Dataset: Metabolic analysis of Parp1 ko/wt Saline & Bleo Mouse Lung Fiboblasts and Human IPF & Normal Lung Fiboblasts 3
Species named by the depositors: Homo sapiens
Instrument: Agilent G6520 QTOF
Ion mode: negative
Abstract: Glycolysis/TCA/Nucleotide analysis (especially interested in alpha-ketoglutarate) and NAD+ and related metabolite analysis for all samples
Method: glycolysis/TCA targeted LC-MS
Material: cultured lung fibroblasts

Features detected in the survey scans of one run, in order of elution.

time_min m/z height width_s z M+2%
7.09 325.012 6.8e2 14 - -
7.09 151.053 6.6e2 11 - -
7.09 210.932 6.5e2 32 - -
7.09 840.005 6.3e2 63 - -
7.09 994.025 6.2e2 84 - -
7.09 277.049 6.1e2 10 - -
7.09 960.984 5.9e2 7 - -
7.12 235.179 9.5e2 15 - -
7.12 269.245 7.9e2 25 - -
7.12 197.807 7.4e2 49 - -
7.12 94.925 5.7e2 16 - -
7.14 796.026 6.4e2 15 - -
7.14 969.010 6.0e2 12 - -
7.14 242.177 5.9e2 6 - -
7.16 780.026 1.1e3 176 - -
7.16 305.247 7.8e2 9 - -
7.16 152.932 7.7e2 26 - -
7.16 357.932 7.3e2 19 - -
7.16 709.941 6.2e2 47 - -
7.16 1005.012 5.0e2 45 - -
7.17 1046.006 9.2e2 145 - -
7.19 305.017 1.0e3 30 - -
7.19 968.992 7.0e2 42 - -
7.19 882.018 5.5e2 13 - -
7.19 425.088 5.0e2 8 - -
7.19 388.819 4.9e2 17 - -
7.22 142.019 5.5e2 27 - -
7.24 225.078 8.2e2 24 - -
7.24 725.516 5.3e2 14 - -
7.26 209.071 7.8e2 20 - -
7.26 225.082 7.2e2 9 - -
7.26 262.063 6.4e2 30 - -
7.26 286.105 6.3e2 14 - -
7.26 481.958 5.0e2 11 - -
7.27 113.021 8.9e2 35 - -
7.29 130.090 5.5e2 14 - -
7.32 435.081 9.5e2 30 - -
7.32 137.891 8.8e2 17 - -
7.32 299.003 7.5e2 16 - -
7.32 130.087 6.6e2 42 - -
7.32 249.972 6.3e2 19 - -
7.32 279.234 6.0e2 9 - -
7.32 115.038 5.5e2 17 - -
7.34 138.019 8.3e2 33 - -
7.34 258.915 8.0e2 6 - -
7.34 340.992 5.5e2 12 - -
7.36 978.976 8.6e2 266 - -
7.36 271.157 5.7e2 16 - -
7.36 158.082 5.1e2 40 - -
7.37 603.952 8.0e2 11 - -
7.37 242.176 7.6e2 37 - -
7.39 152.929 7.7e2 11 - -
7.44 199.169 8.9e2 93 - -
7.44 1036.073 5.4e2 18 - -
7.46 325.013 6.9e2 18 - -
7.46 286.103 6.5e2 81 - -
7.46 984.987 5.3e2 25 - -
7.47 151.046 5.1e2 6 - -
7.51 235.179 9.7e2 52 - -
7.51 999.017 7.5e2 36 - -
7.51 388.129 7.1e2 14 - -
7.51 1045.998 6.6e2 4 - -
7.52 242.218 6.1e2 9 - -
7.54 211.064 6.2e2 7 - -
7.56 195.033 7.4e2 11 - -
7.56 185.155 5.4e2 22 - -
7.57 152.932 7.0e2 5 - -
7.57 181.004 5.8e2 13 - -
7.57 279.234 5.0e2 6 - -
7.59 271.085 9.8e2 62 - -
7.59 235.181 9.2e2 7 - -
7.59 276.047 8.6e2 31 - -
7.59 316.062 8.5e2 28 - -
7.59 305.248 7.0e2 32 - -
7.59 303.232 5.6e2 16 - -
7.59 1010.026 5.0e2 39 - -
7.61 757.980 6.9e2 111 - -
7.61 347.088 5.5e2 14 - -
7.62 603.960 8.1e2 36 - -
7.62 388.128 6.2e2 17 - -
7.62 994.035 5.6e2 13 - -
7.62 340.998 5.1e2 9 - -
7.64 884.007 8.7e2 76 - -
7.64 293.178 6.2e2 14 - -
7.65 316.059 6.6e2 15 - -
7.65 137.024 5.5e2 16 - -
7.67 174.991 8.7e2 42 - -
7.69 177.040 9.0e2 40 - -
7.69 211.067 5.5e2 5 - -
7.69 158.083 5.1e2 8 - -
7.70 455.344 7.7e2 13 - -
7.70 329.092 6.5e2 20 - -
7.70 279.234 6.2e2 9 - -
7.72 209.068 8.9e2 13 - -
7.72 152.932 8.8e2 30 - -
7.72 262.060 5.6e2 11 - -
7.72 982.307 5.2e2 16 - -
7.74 1046.007 8.1e2 17 - -
7.74 603.953 7.1e2 14 - -
7.74 455.349 6.7e2 17 - -
7.75 242.216 5.7e2 5 - -
7.75 325.014 5.7e2 7 - -
7.75 388.819 5.2e2 28 - -
7.77 441.332 9.9e2 15 - -
7.77 183.006 5.9e2 11 - -
7.79 92.928 6.8e2 57 - -
7.80 249.974 5.3e2 14 - -
7.80 306.183 5.1e2 8 - -
7.85 138.018 6.7e2 21 - -
7.87 1006.972 5.4e2 12 - -
7.87 129.054 5.0e2 20 - -
7.89 1034.989 7.8e2 108 - -
7.89 209.069 7.1e2 7 - -
7.89 969.001 6.6e2 37 - -
7.89 185.152 5.2e2 13 - -
7.90 174.990 9.7e2 23 - -
7.90 299.002 9.1e2 13 - -
7.90 235.182 7.6e2 7 - -
7.90 757.974 7.1e2 16 - -
7.90 347.009 6.7e2 27 - -
7.90 265.148 6.3e2 18 - -
7.90 303.230 6.0e2 27 - -
7.90 968.987 5.2e2 17 - -
7.92 1010.011 5.7e2 23 - -
7.94 262.063 1.1e3 5 - -
7.95 142.020 5.2e2 12 - -
7.99 757.979 6.7e2 61 - -
7.99 130.087 6.7e2 24 - -
7.99 157.084 5.6e2 13 - -
7.99 115.039 5.2e2 22 - -
8.00 305.020 7.6e2 21 - -
8.02 262.060 8.3e2 16 - -
8.02 293.177 5.3e2 35 - -
8.02 195.032 5.0e2 17 - -
8.02 305.243 5.0e2 6 - -
8.04 330.920 5.4e2 16 - -
8.05 250.038 1.0e3 110 - -
8.05 994.031 7.0e2 20 - -
8.05 984.982 5.0e2 12 - -
8.07 258.918 7.6e2 46 - -
8.07 225.078 7.3e2 14 - -
8.07 279.233 6.1e2 49 - -
8.09 177.040 8.3e2 17 - -
8.10 299.005 9.2e2 9 - -
8.10 435.083 8.2e2 33 - -
8.10 137.890 4.9e2 8 - -
8.12 357.929 7.7e2 30 - -
8.12 277.045 7.2e2 21 - -
8.12 181.002 5.3e2 9 - -
8.14 210.930 7.0e2 18 - -
8.14 329.094 6.5e2 23 - -
8.14 796.014 6.3e2 7 - -
8.15 316.063 7.8e2 20 - -
8.15 339.034 5.0e2 17 - -
8.17 242.217 5.6e2 9 - -
8.17 187.099 5.2e2 7 - -
8.22 137.889 8.4e2 19 - -
8.22 177.038 7.0e2 12 - -
8.22 249.974 6.1e2 14 - -
8.23 298.999 9.4e2 16 - -
8.23 199.166 6.7e2 7 - -
8.25 305.017 9.2e2 18 - -
8.25 183.003 8.7e2 11 - -
8.25 113.020 6.4e2 21 - -
8.25 692.974 5.6e2 38 - -
8.25 192.957 5.5e2 49 - -
8.27 269.246 9.1e2 11 - -
8.27 469.945 5.0e2 37 - -
8.28 223.018 7.4e2 8 - -
8.28 325.012 5.5e2 11 - -
8.32 963.002 5.2e2 11 - -
8.32 481.961 5.1e2 16 - -
8.33 138.018 5.9e2 60 - -
8.35 197.806 6.0e2 37 - -
8.38 211.064 7.9e2 28 - -
8.38 299.002 7.2e2 14 - -
8.38 725.513 5.7e2 11 - -
8.40 174.992 8.3e2 61 - -
8.40 195.031 5.8e2 23 - -
8.42 423.090 7.6e2 90 - -
8.42 187.094 5.2e2 14 - -
8.42 724.479 5.1e2 9 - -
8.43 265.147 6.3e2 21 - -
8.43 213.182 6.2e2 13 - -
8.45 280.148 8.5e2 12 - -
8.47 293.178 6.9e2 15 - -
8.48 269.247 8.1e2 25 - -
8.48 158.081 7.5e2 67 - -
8.48 116.072 6.2e2 21 - -
8.50 176.992 7.5e2 12 - -
8.50 195.809 6.5e2 43 - -
8.50 329.094 4.9e2 26 - -
8.52 316.058 7.5e2 20 - -
8.52 994.027 7.4e2 16 - -
8.52 357.927 6.7e2 52 - -
8.52 151.054 6.2e2 12 - -
8.52 828.990 5.5e2 26 - -
8.52 1006.979 5.1e2 34 - -
8.52 858.984 5.1e2 14 - -
8.52 201.034 4.9e2 9 - -
8.53 195.809 6.7e2 28 - -
8.53 279.156 5.6e2 8 - -
8.53 330.919 5.0e2 20 - -
8.55 437.104 5.5e2 29 - -
8.55 118.968 5.3e2 9 - -
8.58 177.039 8.3e2 6 - -
8.58 316.063 7.6e2 32 - -
8.60 199.170 8.3e2 38 - -
8.62 828.986 6.7e2 35 - -
8.62 724.487 5.6e2 65 - -
8.63 388.129 8.4e2 82 - -
8.63 176.988 8.4e2 8 - -
8.63 130.086 7.3e2 24 - -
8.63 262.062 7.0e2 27 - -
8.63 982.306 5.7e2 7 - -
8.63 271.153 5.0e2 6 - -
8.63 481.962 4.9e2 41 - -
8.65 171.101 9.7e2 17 - -
8.65 1080.011 6.9e2 26 - -
8.67 435.084 8.1e2 28 - -
8.68 340.992 6.1e2 15 - -
8.68 347.080 6.0e2 7 - -
8.70 715.973 1.0e3 27 - -
8.70 1046.000 8.7e2 11 - -
8.70 137.891 8.2e2 40 - -
8.70 999.016 8.0e2 43 - -
8.70 311.168 6.4e2 38 - -
8.70 469.941 6.0e2 20 - -
8.70 187.100 5.6e2 14 - -
8.70 882.998 5.5e2 11 - -
8.72 347.009 7.5e2 23 - -
8.72 251.035 5.0e2 28 - -
8.73 223.020 8.5e2 21 - -
8.73 262.058 6.4e2 9 - -
8.73 130.089 5.1e2 6 - -
8.73 181.001 4.9e2 7 - -
8.75 994.025 6.8e2 23 - -
8.77 423.095 7.7e2 26 - -
8.77 388.134 6.1e2 9 - -
8.78 176.992 9.9e2 8 - -
8.78 150.934 8.9e2 39 - -
8.78 1046.018 6.6e2 5 - -
8.80 92.927 7.2e2 47 - -
8.80 209.069 6.8e2 25 - -
8.81 339.022 7.5e2 8 - -
8.81 725.503 6.8e2 10 - -
8.83 329.089 5.5e2 27 - -
8.83 185.153 5.5e2 13 - -
8.85 151.049 6.4e2 9 - -
8.85 724.482 5.9e2 19 - -
8.85 195.028 5.9e2 8 - -
8.86 298.999 6.3e2 7 - -
8.86 265.143 5.2e2 11 - -
8.88 176.988 7.4e2 18 - -
8.88 709.939 6.0e2 96 - -
8.88 909.051 5.8e2 22 - -
8.88 387.017 5.3e2 39 - -
8.90 209.071 6.3e2 18 - -
8.90 723.487 5.4e2 11 - -
8.90 1036.066 5.1e2 21 - -
8.91 269.247 8.9e2 10 - -
8.95 277.050 5.6e2 10 - -
8.95 329.095 5.4e2 7 - -
8.98 113.023 5.3e2 7 - -
9.00 941.009 7.0e2 14 - -
9.00 183.004 5.8e2 19 - -
9.00 317.093 5.3e2 13 - -
9.00 116.071 5.3e2 16 - -
9.00 757.976 5.2e2 4 - -
9.01 157.083 5.3e2 14 - -
9.01 115.039 4.9e2 39 - -
9.01 242.215 4.9e2 8 - -
9.03 223.021 9.8e2 9 - -
9.05 130.087 7.9e2 23 - -
9.05 725.518 6.8e2 25 - -
9.05 609.950 6.0e2 7 - -
9.05 994.032 5.0e2 21 - -
9.06 211.064 7.1e2 18 - -
9.06 181.004 5.5e2 5 - -
9.08 417.074 8.2e2 21 - -
9.08 279.231 5.2e2 24 - -
9.10 796.019 6.7e2 88 - -
9.10 999.013 6.3e2 29 - -
9.10 113.019 5.8e2 14 - -
9.11 1046.006 7.4e2 54 - -
9.13 242.177 8.6e2 33 - -
9.15 293.174 7.1e2 28 - -
9.15 192.956 5.6e2 26 - -
9.16 305.247 5.2e2 18 - -
9.18 249.976 6.2e2 46 - -
9.18 435.081 5.7e2 24 - -
9.20 235.176 6.7e2 7 - -
9.21 277.049 5.9e2 5 - -
9.23 329.093 6.5e2 11 - -
9.23 593.979 5.5e2 47 - -
9.23 387.024 5.4e2 9 - -
9.23 322.962 5.3e2 9 - -
9.25 311.169 6.4e2 18 - -
9.25 158.121 5.6e2 6 - -
9.25 981.587 5.4e2 9 - -
9.25 138.017 5.1e2 20 - -
9.26 423.088 7.8e2 11 - -
9.26 210.927 7.3e2 11 - -
9.26 603.955 6.6e2 26 - -
9.28 316.061 9.5e2 43 - -
9.28 725.507 5.4e2 9 - -
9.30 223.018 8.3e2 21 - -
9.30 311.165 6.6e2 10 - -
9.31 118.969 6.1e2 9 - -
9.31 199.170 5.8e2 9 - -
9.33 262.062 6.3e2 7 - -
9.35 112.986 4.9e2 13 - -
9.36 417.071 1.1e3 44 - -
9.36 271.156 5.2e2 20 - -
9.38 150.936 6.7e2 9 - -
9.38 142.020 5.8e2 22 - -
9.39 299.002 1.1e3 28 - -
9.39 271.086 9.5e2 9 - -
9.39 269.245 8.9e2 40 - -
9.39 92.927 5.9e2 51 - -
9.39 828.990 4.9e2 10 - -
9.41 195.031 5.6e2 11 - -
9.43 357.930 5.7e2 4 - -
9.44 210.932 8.4e2 39 - -
9.44 724.483 5.1e2 10 - -
9.44 277.046 5.0e2 13 - -
9.46 757.979 5.2e2 57 - -
9.48 435.079 6.1e2 19 - -
9.49 225.078 7.7e2 37 - -
9.49 329.092 6.3e2 7 - -
9.51 271.081 6.9e2 9 - -
9.51 199.169 6.7e2 7 - -
9.51 113.021 5.9e2 51 - -
9.51 357.926 5.4e2 6 - -
9.56 223.021 7.9e2 21 - -
9.56 897.016 6.3e2 15 - -
9.58 388.131 7.9e2 29 - -
9.58 417.075 7.5e2 7 - -
9.58 183.005 5.6e2 27 - -
9.58 116.071 5.5e2 18 - -
9.59 129.091 1.1e3 134 - -
9.59 305.015 7.9e2 10 - -
9.59 262.059 7.1e2 24 - -
9.59 158.124 5.7e2 11 - -
9.59 256.994 5.4e2 8 - -
9.59 225.080 5.3e2 9 - -
9.61 325.012 9.1e2 7 - -
9.61 271.085 8.6e2 8 - -
9.61 211.063 8.0e2 10 - -
9.63 725.518 5.9e2 24 - -
9.64 339.030 5.3e2 15 - -
9.64 286.101 5.1e2 7 - -
9.66 187.098 6.7e2 38 - -
9.66 329.094 5.8e2 12 - -
9.68 311.167 6.3e2 10 - -
9.69 250.037 9.1e2 22 - -
9.69 325.017 7.8e2 12 - -
9.69 347.083 7.4e2 7 - -
9.71 276.049 7.7e2 68 - -
9.71 176.991 6.7e2 13 - -
9.71 316.066 5.9e2 11 - -
9.71 249.972 5.3e2 37 - -
9.73 277.047 6.1e2 17 - -
9.74 316.063 1.0e3 12 - -
9.74 235.176 6.6e2 20 - -
9.76 199.169 7.2e2 25 - -
9.76 317.097 5.9e2 12 - -
9.76 192.069 5.7e2 14 - -
9.76 941.010 5.3e2 8 - -
9.78 253.215 9.7e2 17 - -
9.78 209.066 6.7e2 28 - -
9.79 235.179 1.0e3 49 - -
9.79 982.281 6.7e2 18 - -
9.79 265.146 6.4e2 29 - -
9.79 158.082 5.7e2 24 - -
9.79 317.089 5.3e2 9 - -
9.81 271.089 6.8e2 16 - -
9.81 305.248 5.8e2 17 - -
9.83 210.930 8.7e2 21 - -
9.83 271.156 5.2e2 23 - -
9.84 423.091 6.9e2 36 - -
9.84 858.981 5.1e2 7 - -
9.86 435.078 6.9e2 9 - -
9.86 347.090 6.7e2 7 - -
9.86 286.099 6.0e2 11 - -
9.86 130.991 5.4e2 20 - -
9.88 330.917 5.1e2 38 - -
9.91 192.956 6.6e2 15 - -
9.91 176.990 6.3e2 11 - -
9.91 449.096 5.0e2 9 - -
9.93 298.999 8.7e2 15 - -
9.93 115.039 6.1e2 36 - -
9.93 258.917 5.8e2 8 - -
9.94 269.249 9.1e2 16 - -
9.94 209.071 7.0e2 8 - -
9.94 435.083 6.2e2 10 - -
9.94 422.108 4.9e2 19 - -
9.96 329.089 7.7e2 53 - -
9.96 176.988 7.5e2 28 - -
9.96 199.172 7.1e2 6 - -
